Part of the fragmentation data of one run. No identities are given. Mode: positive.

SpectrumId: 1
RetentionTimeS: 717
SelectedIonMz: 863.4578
# ProductMz	I(rel)
169.182	17.2
253.061	10.4
335.146	14.4
378.997	10.3
405.120	11.2
533.419	9.1
557.023	6.4
590.994	7.7
593.025	11.4
704.940	6.4
727.482	100.0
728.478	73.2
728.543	13.6
729.496	8.8
730.496	7.9
733.066	9.8
734.662	6.7
745.832	12.7
778.661	6.2
791.342	12.7
792.931	6.7
794.571	8.0
797.655	8.8
802.587	11.9
859.713	11.2
860.100	9.6
860.689	6.9
861.578	15.4

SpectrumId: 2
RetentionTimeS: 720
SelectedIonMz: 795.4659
# ProductMz	I(rel)
119.954	8.2
184.068	10.0
283.005	9.8
345.254	11.7
411.402	17.2
423.119	6.7
426.401	7.0
481.304	12.4
553.412	8.1
589.024	6.8
600.505	7.4
600.974	4.9
633.431	4.6
660.359	10.0
703.319	6.0
719.769	7.2
727.485	100.0
728.488	55.5
729.482	17.7
729.525	17.5
730.186	8.4
731.587	6.8
792.446	10.2
792.624	7.2
793.480	16.6

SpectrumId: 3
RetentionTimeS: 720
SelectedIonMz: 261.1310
# ProductMz	I(rel)
110.093	6.8
145.098	3.9
192.873	11.0
204.113	3.3
207.119	6.3
233.910	6.4
245.159	8.6
261.130	100.0

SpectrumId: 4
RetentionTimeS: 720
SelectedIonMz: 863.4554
# ProductMz	I(rel)
162.102	11.7
226.955	10.4
241.035	14.0
391.207	8.5
393.098	10.6
470.972	8.7
584.012	15.0
621.406	9.9
673.435	11.5
727.485	100.0
728.490	85.2
729.492	21.0
730.499	13.6
730.783	8.1
794.424	9.7
795.361	8.0
797.335	8.0
842.954	8.7
860.620	10.8
860.914	5.5
861.135	14.0

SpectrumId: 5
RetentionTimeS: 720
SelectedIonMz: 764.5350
# ProductMz	I(rel)
95.086	8.1
167.990	8.6
199.907	5.1
298.141	6.0
306.112	5.1
311.300	6.2
417.002	5.5
453.219	23.7
454.232	12.7
481.353	7.1
579.364	22.3
599.499	5.8
603.548	5.4
621.479	15.8
621.594	5.8
657.479	7.2
688.374	5.7
699.983	7.0
701.557	5.6
705.500	47.0
706.505	15.6
706.564	8.8
706.917	5.4
719.441	6.0
719.514	5.4
727.487	100.0
744.831	8.9
745.199	6.6

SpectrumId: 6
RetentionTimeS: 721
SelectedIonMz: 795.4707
# ProductMz	I(rel)
236.998	8.3
301.060	8.3
329.247	15.1
339.041	7.5
340.979	9.9
359.150	14.1
377.360	9.4
381.140	13.0
409.011	7.7
554.239	7.5
567.230	6.9
603.539	6.6
657.723	17.4
663.461	7.7
676.427	12.1
708.406	9.6
727.485	100.0
727.774	11.3
728.498	36.4
735.546	6.9
753.044	9.9
762.422	12.4
781.626	8.5
791.557	11.8
793.384	8.8
793.495	22.1
793.872	10.2
795.467	7.8

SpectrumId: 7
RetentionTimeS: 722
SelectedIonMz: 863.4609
# ProductMz	I(rel)
117.957	8.4
226.947	14.1
231.957	7.1
296.210	5.4
299.144	12.7
301.179	6.5
378.065	3.4
425.761	8.2
476.300	7.9
591.526	12.1
601.456	8.0
628.408	7.9
699.424	10.7
701.306	7.3
705.468	4.8
717.100	4.9
727.480	100.0
728.339	4.2
728.479	31.6
729.154	7.4
729.469	24.8
731.136	5.7
731.234	3.8
731.893	3.7
802.616	5.5
804.525	5.5
806.759	5.5
860.686	4.2

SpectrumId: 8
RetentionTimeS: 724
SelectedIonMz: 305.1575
# ProductMz	I(rel)
232.137	8.8
245.105	9.7
302.309	12.2
303.134	28.6
303.286	8.7
305.155	100.0

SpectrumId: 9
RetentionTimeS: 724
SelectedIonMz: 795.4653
# ProductMz	I(rel)
173.076	13.9
218.053	9.0
221.080	14.6
252.962	18.3
309.124	13.1
337.013	13.9
341.319	12.9
403.769	11.8
445.273	9.2
489.278	8.8
517.349	11.0
565.000	8.2
633.444	14.2
651.468	16.7
705.330	11.2
705.525	11.8
720.399	8.6
725.063	14.2
727.009	15.4
727.479	100.0
728.485	74.7
729.487	12.9
729.561	12.5
731.021	15.0
749.328	9.7
793.149	13.7
793.401	9.6
793.487	38.8

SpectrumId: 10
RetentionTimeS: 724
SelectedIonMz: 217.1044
# ProductMz	I(rel)
96.081	10.1
121.085	7.8
135.919	6.5
215.133	4.7
217.108	100.0

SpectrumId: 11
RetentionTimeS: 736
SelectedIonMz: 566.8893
# ProductMz	I(rel)
156.947	6.7
158.966	61.4
184.890	6.5
200.950	6.6
224.112	10.8
226.871	6.8
226.954	100.0
227.963	16.2
267.055	7.6
268.837	6.2
271.896	9.3
349.091	3.7
362.926	7.7
414.133	4.4
564.605	11.0

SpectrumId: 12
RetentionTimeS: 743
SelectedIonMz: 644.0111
# ProductMz	I(rel)
149.100	5.8
235.906	7.6
238.170	10.6
252.861	5.7
298.973	7.9
301.863	9.0
305.016	7.6
306.899	8.6
310.866	5.5
338.836	5.5
369.797	7.2
376.787	6.7
408.713	5.8
432.835	5.4
442.878	5.4
455.185	6.7
461.995	5.8
508.984	5.1
513.955	8.6
547.714	5.3
576.961	6.9
579.376	7.4
602.669	5.5
605.765	5.2
616.206	5.9
622.004	5.1
634.795	5.3
644.011	100.0

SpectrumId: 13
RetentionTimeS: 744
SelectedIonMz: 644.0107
# ProductMz	I(rel)
185.893	8.7
195.068	11.1
202.093	5.8
210.916	9.4
217.853	9.9
224.858	4.8
243.882	9.5
248.860	7.6
250.857	5.7
258.821	5.8
265.157	8.4
274.190	6.6
286.881	8.7
308.799	4.5
349.796	6.6
369.148	6.6
380.801	6.7
384.747	4.6
421.166	7.2
451.230	11.1
459.678	4.0
571.512	8.3
601.538	6.2
613.637	7.1
622.014	5.9
629.354	9.3
636.582	6.6
644.015	100.0

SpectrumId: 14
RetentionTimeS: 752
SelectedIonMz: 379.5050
# ProductMz	I(rel)
113.965	12.4
115.960	100.0
116.962	23.6
133.971	28.9
159.995	11.7
174.899	14.0
179.978	12.3
204.890	12.7
220.911	17.7
222.895	12.2
226.944	13.3
230.884	13.3
236.836	11.3
269.961	13.3
279.841	17.2
282.882	12.0
296.845	11.6
298.966	19.5
309.957	12.7
313.205	15.6
313.955	15.5
315.987	14.0
328.982	20.9
335.188	13.0
352.940	11.7
357.206	13.0
373.952	17.0
375.954	14.5

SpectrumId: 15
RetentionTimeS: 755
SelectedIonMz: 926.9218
# ProductMz	I(rel)
202.869	14.7
230.887	19.4
235.892	19.8
246.864	100.0
259.895	40.3
260.889	20.6
262.881	11.3
262.990	12.4
264.871	37.5
277.896	10.5
282.881	25.3
305.901	11.0
406.782	12.2
474.840	12.5
491.004	10.5
519.895	14.9
533.091	17.9
590.527	13.3
602.014	14.3
622.034	11.8
677.962	14.4
678.953	12.1
705.991	14.0
721.959	46.9
740.956	12.9
855.931	11.4
858.365	10.6
867.869	11.0

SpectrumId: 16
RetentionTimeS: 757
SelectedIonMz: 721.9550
# ProductMz	I(rel)
200.873	17.5
214.921	30.3
215.921	16.5
230.889	13.6
254.884	15.4
266.875	13.0
289.921	12.6
292.879	13.0
300.847	18.9
302.822	15.0
331.952	18.9
349.974	15.0
413.283	18.3
443.708	13.8
549.016	16.7
571.133	13.0
622.051	25.4
643.950	18.5
647.537	12.0
663.939	15.6
671.903	12.2
681.942	14.6
683.951	20.9
701.965	100.0
705.977	15.0
707.010	18.3
711.959	71.4
712.964	12.2

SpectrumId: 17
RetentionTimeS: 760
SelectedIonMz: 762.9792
# ProductMz	I(rel)
166.153	7.9
267.941	8.2
375.294	6.9
378.964	8.4
477.989	7.4
539.939	7.0
540.017	17.4
544.029	6.8
549.932	7.2
572.603	6.8
584.038	9.2
602.029	22.1
622.030	12.6
677.965	100.0
678.937	7.2
678.971	7.9
679.951	7.4
693.662	6.7
693.979	14.0
695.968	34.0
696.034	7.4
696.974	12.2
701.955	13.1
705.976	7.8
721.953	57.6
722.969	15.2
739.953	10.9
740.963	9.3

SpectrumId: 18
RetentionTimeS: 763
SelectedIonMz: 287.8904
# ProductMz	I(rel)
160.854	14.6
170.863	16.0
172.863	100.0
184.916	22.2
190.848	12.3
190.876	28.7
190.902	16.6
196.883	22.0
197.892	15.6
200.866	35.1
201.861	9.1
202.870	13.3
208.887	48.2
209.880	18.3
210.933	11.9
213.133	14.3
215.902	21.4
217.011	15.0
218.877	14.3
221.043	21.0
224.936	20.6
226.895	30.3
227.785	16.2
228.894	20.0
246.855	11.4
250.863	18.3
264.879	21.2
264.931	6.9

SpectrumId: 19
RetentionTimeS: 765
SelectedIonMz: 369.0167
# ProductMz	I(rel)
120.977	50.8
191.000	57.3
198.962	50.0
213.886	52.4
239.874	68.6
245.980	55.7
250.934	50.8
263.832	57.3
277.833	58.9
279.971	100.0
292.818	46.0
299.849	62.9
300.989	100.0
309.949	73.4
310.986	62.1
323.221	54.1
332.133	80.7
332.319	68.6
350.050	73.4

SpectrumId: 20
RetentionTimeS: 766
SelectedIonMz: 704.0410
# ProductMz	I(rel)
117.948	12.2
152.936	14.0
208.976	15.6
291.820	21.8
344.303	16.0
366.812	10.4
376.821	10.4
404.745	13.8
418.854	19.4
437.790	12.8
458.241	6.6
459.415	8.0
564.998	11.8
581.971	13.0
582.024	5.8
587.612	6.6
602.022	21.4
602.098	15.8
615.378	6.2
618.639	6.8
622.035	19.4
631.935	14.0
644.014	100.0
645.007	15.2
659.974	9.8
677.907	12.8
685.982	9.0
701.365	5.8

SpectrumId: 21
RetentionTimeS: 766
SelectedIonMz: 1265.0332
# ProductMz	I(rel)
248.902	6.4
266.905	4.8
292.868	4.2
375.247	5.7
466.825	9.4
483.833	4.8
496.698	4.0
542.090	6.0
551.625	4.0
622.029	13.1
623.023	4.7
624.050	5.3
625.559	5.6
636.552	6.4
644.017	100.0
645.002	9.3
701.946	5.9
705.992	9.4
729.918	4.2
773.971	5.2
786.154	10.3
851.478	4.9
851.892	4.2
936.648	4.0
1058.783	6.4
1088.545	4.4
1189.568	6.3
1215.419	3.9

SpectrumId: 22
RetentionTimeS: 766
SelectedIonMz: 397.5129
# ProductMz	I(rel)
113.961	12.1
115.959	100.0
116.961	15.6
131.977	8.0
133.971	99.7
157.970	14.2
187.972	8.1
224.919	8.9
243.852	9.5
256.968	11.0
257.956	7.7
277.975	10.0
286.976	12.5
292.920	9.5
295.967	8.8
297.974	9.3
298.972	18.1
305.993	9.4
317.986	14.7
318.978	9.3
320.393	8.9
328.987	16.3
331.958	7.6
338.979	9.6
346.993	14.2
356.992	7.9
393.972	13.8
395.969	18.4

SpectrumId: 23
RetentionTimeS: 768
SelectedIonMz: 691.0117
# ProductMz	I(rel)
323.220	8.8
352.769	7.8
403.859	7.3
435.987	10.2
455.989	11.2
457.995	8.6
478.985	13.2
500.000	11.1
520.000	22.3
521.001	8.2
540.008	100.0
541.042	9.9
582.025	15.7
602.030	88.9
603.034	16.6
617.978	11.8
638.480	7.8
638.980	12.1
639.983	10.9
640.014	11.2
648.999	22.0
649.499	19.3
650.002	18.2
650.489	16.4
650.999	10.1
660.001	8.9
675.961	25.9
677.862	7.6

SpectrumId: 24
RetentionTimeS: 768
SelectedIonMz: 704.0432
# ProductMz	I(rel)
246.862	4.8
272.880	9.8
310.993	12.6
348.873	4.8
352.789	7.7
384.816	5.9
434.034	4.5
457.992	8.4
477.952	4.5
495.675	9.9
513.072	8.6
518.666	7.0
540.011	4.8
581.727	3.6
582.040	7.3
583.015	8.1
594.889	3.6
616.080	5.9
622.026	8.8
634.708	4.2
643.938	3.7
644.015	100.0
645.024	16.8
645.189	4.5
646.017	5.6

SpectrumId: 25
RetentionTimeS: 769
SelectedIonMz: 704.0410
# ProductMz	I(rel)
166.008	7.8
274.854	8.7
310.009	3.9
321.996	15.7
360.906	9.3
426.928	6.2
436.870	3.9
473.199	11.7
478.708	9.5
495.717	10.3
495.760	4.6
500.016	12.1
516.676	6.3
517.996	9.2
540.009	6.8
582.658	6.7
586.183	4.7
586.657	5.7
587.540	7.1
602.021	13.1
602.053	10.4
622.027	9.2
624.042	6.0
640.998	11.2
644.011	100.0
645.027	22.7
680.660	7.2
697.948	6.8

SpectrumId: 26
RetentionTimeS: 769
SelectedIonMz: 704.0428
# ProductMz	I(rel)
301.891	12.8
302.820	7.1
338.843	13.9
457.737	9.4
467.047	21.5
468.834	10.9
479.819	14.6
485.504	15.1
504.131	8.5
527.681	10.0
537.616	15.8
540.009	9.8
560.698	7.1
602.022	11.0
602.117	11.0
622.034	11.6
623.031	20.6
624.034	7.1
639.518	13.0
640.597	17.6
641.003	13.2
643.896	11.9
644.006	100.0
644.999	16.0
645.051	15.8
674.951	8.2
677.946	10.0
685.950	5.9

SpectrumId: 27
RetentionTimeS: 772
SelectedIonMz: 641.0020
# ProductMz	I(rel)
169.102	15.4
242.894	16.0
262.008	11.8
290.935	13.0
335.778	10.1
353.114	10.7
357.838	17.6
375.206	11.6
379.986	20.9
389.779	20.5
411.824	14.6
420.742	17.0
421.831	7.9
451.917	9.9
477.854	7.1
477.999	11.4
521.989	16.2
526.664	11.6
540.021	17.6
552.810	10.1
562.025	14.2
602.030	100.0
603.028	19.9
604.039	11.0
619.953	9.9
621.143	6.7
637.972	22.3

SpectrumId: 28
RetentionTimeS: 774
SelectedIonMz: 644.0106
# ProductMz	I(rel)
168.950	11.1
172.861	9.0
247.991	11.6
269.943	9.0
308.811	10.6
366.837	10.0
369.020	9.9
416.182	6.0
463.720	11.3
473.754	10.7
498.005	9.3
504.760	10.2
511.004	10.9
523.876	8.8
538.021	13.2
562.027	10.0
565.005	5.5
581.934	10.9
582.012	17.8
583.016	10.4
602.020	40.3
603.021	18.7
604.028	11.6
639.963	17.8
640.029	10.0
644.008	100.0

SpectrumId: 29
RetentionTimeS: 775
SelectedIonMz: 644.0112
# ProductMz	I(rel)
100.074	16.9
230.894	11.2
250.896	13.7
299.993	19.7
304.865	11.2
357.208	11.4
372.807	14.9
374.973	17.9
391.387	12.7
421.760	13.3
490.742	14.5
491.188	18.1
541.990	11.6
543.001	11.8
580.707	13.5
580.999	11.8
600.963	13.5
602.023	86.5
602.093	10.0
602.202	12.0
603.020	10.4
605.523	8.6
617.922	10.8
619.983	12.5
620.986	13.9
622.015	9.4
640.989	17.7
644.009	100.0

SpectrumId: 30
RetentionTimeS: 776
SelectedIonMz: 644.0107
# ProductMz	I(rel)
158.928	7.0
214.920	6.6
248.899	7.2
259.007	11.6
290.788	11.3
329.974	8.1
332.963	7.6
333.919	11.7
334.788	7.9
392.788	10.4
454.998	7.3
455.995	8.6
458.884	9.2
477.996	11.1
490.601	8.2
499.986	8.5
509.658	18.0
518.010	9.8
538.021	18.6
558.015	7.0
598.961	8.4
602.025	48.5
602.111	9.4
603.051	15.2
604.001	7.9
625.660	6.0
639.973	6.6
644.007	100.0

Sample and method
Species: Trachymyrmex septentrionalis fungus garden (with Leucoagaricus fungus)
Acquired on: maXis
Sample: setting: Georgia (colony collection site); health: healthy; latitude and longitude as deposited: 33.08 N, 81.77 W; extract: dichloromethane-methanol 2:1; material: fungus garden; method: UPLC C18 reversed phase, maXis Q-TOF, ESI positive
Data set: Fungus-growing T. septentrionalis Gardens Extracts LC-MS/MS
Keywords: Trachymyrmex septentrionalis
MassIVE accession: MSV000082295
